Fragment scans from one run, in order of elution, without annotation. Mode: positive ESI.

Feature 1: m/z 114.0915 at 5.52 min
96.0786,19;
114.0908,100

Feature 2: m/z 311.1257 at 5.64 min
107.0862,49;
129.0585,30;
142.9434,39;
149.0580,60;
165.9416,5;
224.0747,5;
231.8965,5;
311.1271,100

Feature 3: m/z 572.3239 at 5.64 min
99.0434,44;
139.0200,30;
151.0376,44;
187.1472,46;
221.1532,42;
267.1898,47;
289.1463,100;
289.2216,27;
290.1487,30;
293.2076,43;
324.8939,27;
330.1788,44;
330.2041,41;
333.0168,34;
337.1028,65;
340.8766,28;
351.2158,28;
398.2359,44;
413.1905,49;
554.3803,47;
565.3963,28;
569.3406,44

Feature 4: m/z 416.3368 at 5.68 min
85.0250,11;
103.0358,12;
113.0632,14;
128.9480,15;
133.0685,20;
140.0839,15;
166.0903,10;
172.0794,11;
175.0110,14;
219.2037,15;
227.1414,17;
280.2258,12;
301.1374,16;
304.0629,15;
305.1454,14;
359.1245,12;
361.1239,10;
361.2675,15;
365.2305,12;
379.2829,11;
410.1698,16;
416.3384,100

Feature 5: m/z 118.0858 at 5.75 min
104.9229,1;
118.0855,100

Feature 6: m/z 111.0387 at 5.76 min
78.0001,48;
79.0182,47;
87.0033,42;
97.0064,50;
97.0280,100;
100.0113,42;
100.0312,48;
111.0410,42

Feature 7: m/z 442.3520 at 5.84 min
85.0228,10;
111.0786,7;
145.0467,10;
175.1121,7;
177.1276,10;
219.9604,10;
221.2241,9;
233.1696,6;
239.2309,3;
241.0453,7;
242.1576,10;
243.2322,6;
245.2174,4;
274.7814,6;
292.8229,9;
294.8573,10;
313.8035,7;
349.8274,10;
383.2882,8;
422.9451,6;
430.3565,7;
442.3523,100

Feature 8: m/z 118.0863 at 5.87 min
90.4635,14;
118.0857,100

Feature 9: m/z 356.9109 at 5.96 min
88.0373,33;
114.0928,43;
117.1086,46;
123.1169,34;
139.1115,44;
142.9381,31;
163.0816,43;
183.0983,29;
189.0448,36;
214.1385,29;
215.1404,29;
225.0102,34;
231.0528,27;
277.2123,37;
288.9142,32;
311.2630,28;
327.1841,36;
338.2833,42;
339.1943,36;
339.3481,37;
355.1531,100;
355.3185,39

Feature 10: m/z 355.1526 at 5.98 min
93.0648,28;
117.0914,18;
119.0527,32;
142.9429,28;
151.9896,32;
213.1387,26;
245.2270,16;
247.1983,23;
275.1871,19;
291.0027,16;
293.2077,21;
296.3032,21;
302.9061,20;
311.1788,22;
331.2093,15;
331.2997,25;
353.1410,26;
353.1932,16;
353.2755,15;
355.1529,100

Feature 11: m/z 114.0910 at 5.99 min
114.0907,100

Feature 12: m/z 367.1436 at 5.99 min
217.2009,35;
223.1367,39;
225.1414,31;
225.1623,30;
244.1697,32;
259.1551,59;
269.1870,39;
277.1792,37;
278.1763,29;
279.1862,49;
280.1758,32;
287.1879,100;
290.2166,32;
305.1997,68;
307.0895,40;
308.1041,40;
323.2122,32;
351.1340,37;
351.2607,39;
365.1306,80;
365.2722,45;
367.1472,42

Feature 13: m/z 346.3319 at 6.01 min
85.1094,24;
97.1005,21;
109.1056,30;
138.9194,23;
154.0972,25;
161.0994,23;
179.1257,23;
215.1347,24;
221.0175,23;
231.2330,21;
248.2586,30;
295.2674,24;
299.2569,24;
310.3145,26;
311.3136,22;
316.9317,19;
323.3410,22;
328.2198,24;
328.3330,29;
329.3201,20;
332.3971,19;
346.3356,100

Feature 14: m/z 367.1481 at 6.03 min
149.0944,51;
167.0678,57;
175.1438,49;
179.1389,48;
189.1104,50;
217.0427,58;
243.1581,65;
261.1737,50;
269.0713,75;
269.1822,75;
287.1865,64;
288.1915,46;
291.1960,39;
301.1269,39;
305.1962,80;
306.1357,55;
325.9986,20;
338.8648,60;
345.2288,44;
349.1922,40;
365.1324,100;
365.1437,63

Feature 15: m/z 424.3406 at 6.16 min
83.0622,18;
97.0983,31;
163.9577,17;
165.1844,26;
174.1453,22;
175.1384,37;
197.1210,32;
220.9403,32;
280.0091,16;
322.0299,24;
322.3093,45;
322.3475,17;
323.3143,46;
338.2719,16;
341.2031,17;
365.1429,24;
366.1422,17;
367.2995,19;
405.2602,27;
409.9518,23;
418.2444,17;
424.3462,100

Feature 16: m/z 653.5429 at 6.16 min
165.0873,11;
195.0944,8;
218.1920,8;
249.1929,11;
292.1803,11;
296.1249,8;
298.2771,10;
303.1895,9;
312.2137,9;
325.2306,10;
333.9132,11;
337.1008,16;
337.2343,10;
338.2664,100;
339.2751,33;
340.2786,10;
373.1555,12;
385.2287,9;
429.2808,11;
467.2784,14;
477.9005,10;
651.4247,8

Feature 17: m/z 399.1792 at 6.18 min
85.0286,9;
132.0658,9;
135.1147,11;
140.1567,8;
142.9342,15;
166.9290,14;
169.0753,20;
241.0731,11;
271.1621,10;
298.2567,7;
319.2296,12;
330.9052,8;
338.2660,19;
339.2599,16;
340.2566,8;
358.8492,13;
379.3173,14;
384.3203,7;
397.2922,12;
399.1785,100

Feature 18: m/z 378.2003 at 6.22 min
95.0467,16;
125.0300,16;
243.1580,13;
250.0883,20;
261.0934,15;
261.3215,16;
269.0387,19;
287.2912,9;
293.2213,18;
297.2385,100;
298.1779,6;
298.2386,11;
298.2517,19;
298.2581,13;
300.0964,12;
328.6780,7;
356.4284,4;
356.7625,5;
357.2320,12;
361.2446,14;
363.3053,11;
376.2574,10

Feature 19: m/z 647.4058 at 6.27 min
93.0667,17;
105.0328,20;
120.0852,18;
126.9914,18;
147.1191,17;
149.0944,20;
149.1341,18;
159.1196,16;
177.1701,18;
188.1029,18;
219.1446,18;
242.1608,19;
269.1397,19;
304.0418,18;
304.8847,21;
307.1904,19;
399.1806,23;
449.3418,18;
458.3622,18;
644.4003,19;
645.3864,18;
647.4042,100

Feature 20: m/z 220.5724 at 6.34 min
105.0298,96;
105.0491,15;
160.9857,27;
163.0834,73;
179.0001,73;
183.1198,5;
197.0123,47;
201.0817,44;
209.0623,100;
215.0296,37;
218.0689,58

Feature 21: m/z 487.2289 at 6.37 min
109.0951,33;
128.0690,30;
133.0867,23;
136.9348,24;
139.1489,23;
177.1145,27;
207.1021,20;
319.2181,19;
332.2916,26;
339.1464,27;
368.2871,23;
407.2196,20;
407.3273,26;
407.3365,20;
407.3525,23;
407.3841,26;
409.3405,20;
418.1349,24;
435.3237,28;
446.0819,24;
475.1018,33;
487.2303,100

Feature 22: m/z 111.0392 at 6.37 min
79.0128,94;
79.0269,88;
87.0016,88;
88.0241,88;
97.0279,100

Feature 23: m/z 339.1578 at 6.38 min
89.0642,46;
105.8453,4;
142.9355,39;
215.1432,21;
220.8902,20;
271.0509,26;
337.1086,26;
337.1981,30;
339.1555,100

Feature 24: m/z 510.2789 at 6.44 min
146.0948,9;
180.1192,5;
187.0220,9;
191.9778,5;
201.1268,10;
221.2005,9;
238.9604,6;
287.9990,6;
294.7072,7;
298.2223,8;
339.1574,5;
375.1937,6;
393.3122,9;
397.7599,8;
429.1451,8;
429.3188,100;
430.3171,18;
431.3233,17;
436.8347,8;
471.9786,10;
507.5142,11;
508.4999,6

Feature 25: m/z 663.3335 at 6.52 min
224.1490,5;
228.1308,5;
258.2582,5;
277.0929,4;
284.1156,5;
295.7010,4;
355.1644,4;
390.0899,5;
421.2747,4;
424.7868,4;
449.1098,4;
459.8356,4;
499.3539,4;
543.3148,5;
543.3882,10;
544.3839,6;
562.4097,4;
563.3984,8;
563.4691,6;
567.6529,4;
583.4392,6;
663.3340,100

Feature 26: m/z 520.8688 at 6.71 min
80.0517,27;
102.0694,32;
111.1184,31;
117.0931,34;
122.0647,33;
124.0768,55;
133.0859,100;
168.1089,27;
177.1143,61;
186.1179,27;
221.1363,45;
232.1236,34;
280.0093,28;
283.1717,27;
296.1947,33;
313.7438,40;
337.2820,28;
371.2229,28;
375.2438,28;
428.2630,46;
437.2728,38;
498.4862,43

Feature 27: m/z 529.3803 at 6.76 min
117.0913,44;
127.1505,52;
130.9920,45;
131.0632,38;
133.0850,100;
144.0787,46;
167.1114,36;
177.1113,63;
188.1029,41;
191.1798,36;
210.1198,40;
233.9017,40;
298.1640,42;
314.7516,36;
331.6976,48;
336.7017,45;
347.1926,44;
394.2827,37;
454.2600,43;
521.4103,37;
523.3412,38;
527.3417,40

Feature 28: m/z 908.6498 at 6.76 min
89.0585,34;
133.0798,34;
134.0907,27;
161.1168,31;
177.1092,49;
221.1473,40;
258.2519,39;
266.1768,30;
293.1701,31;
321.1211,38;
375.1244,28;
383.1812,48;
384.2035,26;
554.2866,39;
623.3966,34;
704.8906,36;
711.0897,36;
854.5468,35;
872.5682,47;
901.5368,43;
903.4658,29;
908.6414,100

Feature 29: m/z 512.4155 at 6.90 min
83.0839,33;
89.0585,34;
117.0891,36;
123.0881,39;
131.0944,42;
133.0847,35;
134.0862,32;
146.0972,30;
175.0411,36;
177.1118,32;
221.1414,29;
222.1357,29;
223.1591,30;
297.2790,32;
327.1996,40;
333.1837,35;
414.7557,36;
415.2659,35;
451.3517,47;
495.3900,74;
505.8655,29;
512.4218,100

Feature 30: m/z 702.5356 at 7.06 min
133.0867,39;
177.1066,50;
263.1983,50;
337.1068,37;
343.2113,47;
383.2613,33;
401.7745,39;
415.2459,34;
429.2029,33;
447.1113,34;
573.9891,36;
608.7135,34;
633.4432,33;
637.2964,56;
642.5111,33;
645.1896,36;
648.0911,35;
683.4595,33;
685.5555,33;
686.5203,33;
687.9467,39;
702.5311,100

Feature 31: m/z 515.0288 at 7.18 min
102.0669,45;
124.0808,34;
127.1438,31;
133.0843,100;
155.1006,62;
166.0927,31;
177.1096,68;
208.1276,31;
218.0953,33;
226.9674,31;
239.1479,40;
243.1517,36;
248.7947,36;
251.0732,30;
254.1440,32;
309.1704,32;
330.2041,36;
333.1822,42;
435.3651,45;
436.3583,46;
491.3132,36;
511.3595,32

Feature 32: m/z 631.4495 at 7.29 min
87.0422,29;
89.0568,24;
113.1334,33;
131.0718,24;
133.0854,26;
135.1080,36;
146.0974,29;
177.1126,58;
178.1198,25;
188.1058,54;
220.9347,24;
221.1429,26;
265.1642,26;
361.7285,38;
524.8251,24;
538.0414,23;
570.3802,26;
595.3447,28;
622.9377,49;
623.4449,68;
627.0854,23;
631.4476,100

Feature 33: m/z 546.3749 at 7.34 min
89.0598,16;
127.1452,10;
133.0854,100;
166.0895,29;
177.1140,22;
210.1110,10;
232.1297,10;
243.1522,10;
265.1793,13;
285.2797,18;
327.7596,13;
349.7681,16;
428.7556,28;
436.7732,10;
449.2365,10;
534.8875,16;
534.9423,11;
535.8842,13;
537.3633,21;
543.3925,15;
543.8942,15;
546.3792,43

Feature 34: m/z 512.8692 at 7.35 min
88.9817,41;
89.0591,98;
102.0613,39;
132.1390,41;
134.1046,34;
135.0940,34;
155.1080,37;
163.0504,40;
177.1131,100;
199.1199,79;
232.1297,43;
241.2522,35;
243.1456,35;
243.1828,50;
266.1575,41;
308.7218,35;
327.1912,42;
397.2646,43;
406.2431,69;
415.2539,44;
422.9004,36;
482.3271,37

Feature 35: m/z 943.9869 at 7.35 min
213.0054,16;
265.1660,15;
278.1729,20;
289.1777,23;
311.2944,21;
390.8286,17;
471.8794,17;
484.3717,21;
597.1743,18;
603.3401,17;
631.2686,20;
672.7544,18;
688.4993,19;
779.4117,18;
780.4276,19;
848.6106,22;
848.6474,27;
862.6378,15;
913.1057,18;
939.1852,19;
941.6311,35;
943.9892,100

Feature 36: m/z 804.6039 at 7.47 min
89.0642,33;
131.0672,28;
133.0844,51;
177.1102,38;
178.1159,37;
181.1238,25;
197.2272,28;
275.2035,28;
285.2843,30;
299.1947,25;
311.1190,33;
346.3043,23;
347.1742,29;
417.3183,29;
460.9022,24;
479.2625,23;
723.2542,30;
735.5216,23;
787.5744,32;
800.2554,34;
802.6359,25;
804.6046,100

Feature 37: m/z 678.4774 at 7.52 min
147.1154,35;
175.1358,43;
253.1849,36;
276.1541,48;
277.1360,33;
288.0328,30;
302.1798,42;
327.1983,34;
443.8093,51;
452.8038,34;
464.0015,48;
487.7111,32;
509.8098,39;
546.0616,36;
611.3007,34;
625.7715,48;
635.0822,44;
659.4765,32;
666.9405,45;
674.7047,37;
675.9755,42;
678.4793,100

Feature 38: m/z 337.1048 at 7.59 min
140.0744,35;
140.9557,27;
157.0053,19;
161.0034,4;
184.8833,22;
185.0347,35;
190.8695,24;
194.9142,19;
196.8868,33;
198.8694,27;
214.0018,4;
218.0866,37;
229.8999,23;
252.9573,4;
262.0547,30;
296.8749,28;
316.6909,29;
319.2786,19;
337.1050,100

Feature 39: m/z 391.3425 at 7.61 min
89.0586,71;
97.0632,33;
133.0851,32;
139.0740,38;
176.2189,23;
177.1093,42;
195.1247,72;
196.1303,28;
206.9937,26;
241.2586,31;
258.2521,31;
260.9394,36;
263.2372,31;
269.2410,28;
279.1653,22;
285.2900,30;
286.2746,25;
310.2748,34;
325.2095,25;
345.9825,25;
347.3189,23;
391.3472,100

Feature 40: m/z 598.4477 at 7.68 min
89.0581,100;
131.0718,65;
134.0863,61;
144.0836,66;
145.1187,40;
169.1944,37;
183.1064,47;
223.1771,77;
243.1488,41;
251.0986,42;
265.1662,55;
309.2706,40;
313.3111,42;
322.2480,56;
327.2130,38;
366.1922,39;
397.2847,50;
513.3172,66;
573.2895,44;
573.3514,75;
577.1800,48;
598.4438,86

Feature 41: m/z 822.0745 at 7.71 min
89.0567,44;
131.0740,45;
135.1079,43;
155.0957,62;
167.0087,42;
177.1119,50;
177.1358,52;
233.1789,43;
250.8686,42;
252.8751,56;
263.9052,50;
287.1868,58;
318.8952,43;
346.3452,51;
384.7572,42;
388.2824,54;
487.3295,47;
494.3055,57;
739.8683,42;
802.5743,49;
813.5936,49;
822.0717,100

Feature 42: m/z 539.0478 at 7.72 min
89.0595,89;
124.0782,41;
133.0833,100;
150.9864,49;
177.1135,44;
190.1314,35;
199.1246,36;
221.1419,43;
232.1334,34;
235.7937,38;
243.1525,35;
276.1577,36;
313.3121,52;
336.9281,35;
342.2729,36;
367.9174,34;
401.3811,36;
414.3512,43;
520.6755,37;
523.4124,66;
533.3298,34;
534.0444,34

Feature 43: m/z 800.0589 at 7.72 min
80.0570,40;
99.1147,33;
117.0892,50;
133.0883,62;
134.0862,38;
166.0928,35;
169.1943,35;
175.0938,32;
189.0530,31;
199.1246,39;
221.1385,58;
265.0884,36;
293.2043,33;
331.1730,36;
353.2305,33;
466.2396,38;
486.9609,30;
775.0558,44;
791.5438,30;
792.0496,30;
792.3126,30;
800.0596,100

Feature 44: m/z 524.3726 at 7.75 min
89.0590,100;
102.0653,45;
107.9664,44;
133.0872,45;
134.0908,48;
141.1587,46;
154.9793,52;
177.1157,55;
199.1217,61;
200.1019,48;
221.1371,61;
230.1561,60;
232.1297,57;
252.1674,50;
254.1407,52;
328.1375,45;
341.7838,59;
366.2719,45;
388.8543,44;
469.1585,45;
474.2834,55;
498.2333,45

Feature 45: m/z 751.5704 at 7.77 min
83.1130,25;
115.1104,100;
173.1517,43;
174.1534,23;
175.1316,31;
177.1135,26;
197.7748,25;
231.1964,24;
243.1725,26;
249.2089,24;
270.2236,23;
299.2670,30;
301.2166,25;
330.2368,30;
330.7572,34;
347.2928,24;
357.2846,29;
441.2711,24;
465.3387,24;
660.8865,23;
747.0175,23;
751.5719,33

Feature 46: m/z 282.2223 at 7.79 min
134.0969,23;
152.0581,7;
170.0926,10;
211.1385,13;
221.2241,9;
224.1520,9;
235.0249,13;
245.1489,9;
251.1991,13;
267.1572,7;
280.1756,9;
282.2194,100

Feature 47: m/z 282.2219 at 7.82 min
134.0953,15;
176.8975,2;
210.0592,15;
210.1240,29;
212.1358,12;
242.2473,16;
255.7470,20;
262.8371,11;
282.2223,100

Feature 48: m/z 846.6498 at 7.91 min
115.1117,7;
116.1146,9;
117.0926,15;
118.0919,8;
157.1217,9;
173.1553,26;
174.1586,11;
175.1263,6;
231.1938,9;
233.1729,11;
251.1803,8;
289.2453,6;
337.1104,7;
475.2970,6;
503.3983,8;
628.4000,7;
697.4583,6;
698.8082,6;
808.0031,9;
813.5423,7;
829.6362,8;
846.6477,100

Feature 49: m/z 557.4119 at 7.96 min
89.0575,69;
125.0321,36;
133.0864,88;
153.0427,35;
177.1101,54;
208.1046,35;
274.1863,35;
311.2522,35;
327.2103,67;
344.3205,37;
357.3538,36;
365.2871,34;
507.3664,38;
537.4309,80;
540.3997,34;
548.8939,100;
549.4014,86;
549.8948,34;
551.8649,34;
554.4628,57;
555.4680,35;
557.4070,67

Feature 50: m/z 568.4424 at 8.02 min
111.1164,32;
113.1330,37;
132.9859,44;
133.0891,52;
170.9624,32;
177.1077,35;
187.1119,34;
226.9496,40;
242.2538,31;
258.2585,33;
265.2470,33;
284.9106,38;
293.2281,33;
305.0966,42;
371.1618,30;
385.2643,38;
394.1172,31;
401.3683,32;
455.7827,31;
539.5040,50;
547.5308,39;
568.4487,100

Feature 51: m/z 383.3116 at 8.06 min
77.9860,8;
95.0429,56;
107.0843,60;
111.9184,85;
192.0965,69;
215.0327,52;
224.8821,40;
243.9245,76;
244.7604,23;
246.2274,15;
249.8842,48;
272.0995,65;
284.2669,8;
316.7654,77;
320.8722,48;
327.2059,57;
381.2984,100

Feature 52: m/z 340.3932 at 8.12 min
115.0951,5;
124.1137,5;
206.8936,5;
207.0852,1;
212.9969,4;
273.8664,5;
301.3064,3;
322.1624,5;
337.9434,2;
338.2943,4;
340.3925,100

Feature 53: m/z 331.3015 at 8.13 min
75.0250,37;
89.0586,41;
117.0806,40;
143.0903,35;
149.0625,100;
162.9186,43;
163.9224,28;
179.1948,34;
182.8886,32;
183.0123,26;
251.0923,31;
281.1950,30;
284.1562,24;
312.7378,11;
313.2125,19;
313.3110,25;
314.6602,13;
318.8420,25;
329.2334,13;
331.3035,58

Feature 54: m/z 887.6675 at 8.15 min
101.0937,45;
115.0738,51;
115.1127,45;
117.0935,39;
173.1539,100;
217.1746,34;
231.1963,39;
249.2058,34;
269.7207,47;
290.2301,36;
330.2368,39;
337.9324,41;
348.8358,44;
350.8733,45;
362.1861,36;
463.3683,49;
478.3445,44;
481.3796,40;
562.6631,39;
762.7089,39;
835.1049,34;
887.6598,44

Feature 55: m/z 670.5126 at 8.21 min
99.0790,39;
117.0935,35;
133.0845,23;
134.0908,33;
137.1210,32;
139.1443,32;
145.1200,28;
173.1527,26;
246.9576,31;
278.1961,39;
330.2440,27;
337.1091,28;
371.2345,23;
384.7649,21;
393.8093,24;
478.2965,24;
574.6513,26;
636.5540,22;
653.4920,22;
654.4681,22;
668.5640,22;
670.5096,100

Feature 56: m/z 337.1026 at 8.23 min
170.8117,9;
184.8888,19;
185.0619,20;
200.8621,18;
223.2425,19;
226.0760,22;
226.9496,25;
264.1572,18;
303.8099,5;
318.1041,26;
319.3001,28;
335.2591,21;
337.1040,100

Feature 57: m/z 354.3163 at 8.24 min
80.9489,44;
82.9464,56;
135.8438,10;
174.9913,54;
194.1878,45;
213.1362,26;
215.0209,35;
218.9147,37;
252.2939,8;
286.8332,53;
307.1000,32;
317.0307,5;
331.2957,100;
331.3613,49;
332.3065,30;
336.8370,25;
337.3078,42;
338.0603,44;
338.3418,29;
349.3112,35

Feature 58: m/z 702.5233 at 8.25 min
87.0459,33;
99.0811,28;
111.1122,28;
133.0845,31;
184.0744,100;
189.0394,39;
199.9587,36;
260.9683,28;
291.1554,31;
324.2030,36;
340.3999,32;
368.2760,36;
378.8145,32;
407.2200,30;
408.7418,30;
419.3719,36;
428.8531,28;
430.8149,35;
500.5970,30;
518.8311,30;
522.6644,31;
696.0786,39

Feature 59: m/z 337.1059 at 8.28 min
136.0733,31;
137.1304,27;
167.1039,21;
174.0460,3;
195.1752,23;
200.8649,25;
211.2424,19;
276.9312,23;
286.8939,26;
311.0212,3;
319.2753,26;
337.1011,100

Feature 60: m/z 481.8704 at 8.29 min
88.9780,38;
102.0996,35;
115.1100,42;
115.1357,45;
117.0944,100;
118.0938,38;
120.9670,35;
157.1195,46;
173.1524,60;
177.1438,53;
183.2168,42;
233.1760,48;
239.1543,55;
243.1706,48;
298.7516,55;
299.1606,42;
386.7565,43;
405.3169,47;
435.3663,52;
444.9705,36;
463.3962,36;
479.3234,34

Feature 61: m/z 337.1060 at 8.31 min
151.0965,51;
238.1287,48;
312.8891,28;
337.1092,100

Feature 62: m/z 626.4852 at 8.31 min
85.1131,59;
89.0587,47;
117.0850,53;
133.0820,46;
146.9180,45;
173.1529,36;
177.1121,34;
226.9498,41;
242.8298,38;
266.9951,38;
299.2982,35;
342.7735,51;
344.7675,44;
354.9590,53;
355.2213,41;
387.8598,52;
424.0135,37;
470.8053,52;
505.3453,36;
607.4396,36;
608.4247,38;
626.4828,100

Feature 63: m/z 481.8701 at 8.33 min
81.0312,21;
108.0884,23;
115.1116,94;
117.0907,61;
159.1322,23;
173.1530,100;
174.1429,23;
175.1321,26;
176.1449,24;
193.1447,19;
207.0370,21;
215.1199,21;
216.9168,19;
231.1910,19;
232.2054,36;
239.1492,21;
259.9063,19;
269.7173,26;
347.3966,22;
407.3001,20;
465.3809,24;
479.3622,19

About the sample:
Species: Homo sapiens
Instrument: maXis
Study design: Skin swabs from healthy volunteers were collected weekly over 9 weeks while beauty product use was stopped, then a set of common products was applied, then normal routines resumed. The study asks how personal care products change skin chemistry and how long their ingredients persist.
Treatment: personal products resumed
Method: C18 positive ESI, maXis Q-TOF
Time: week 8
Material: skin swab, Armpit
Clinical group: healthy
Title: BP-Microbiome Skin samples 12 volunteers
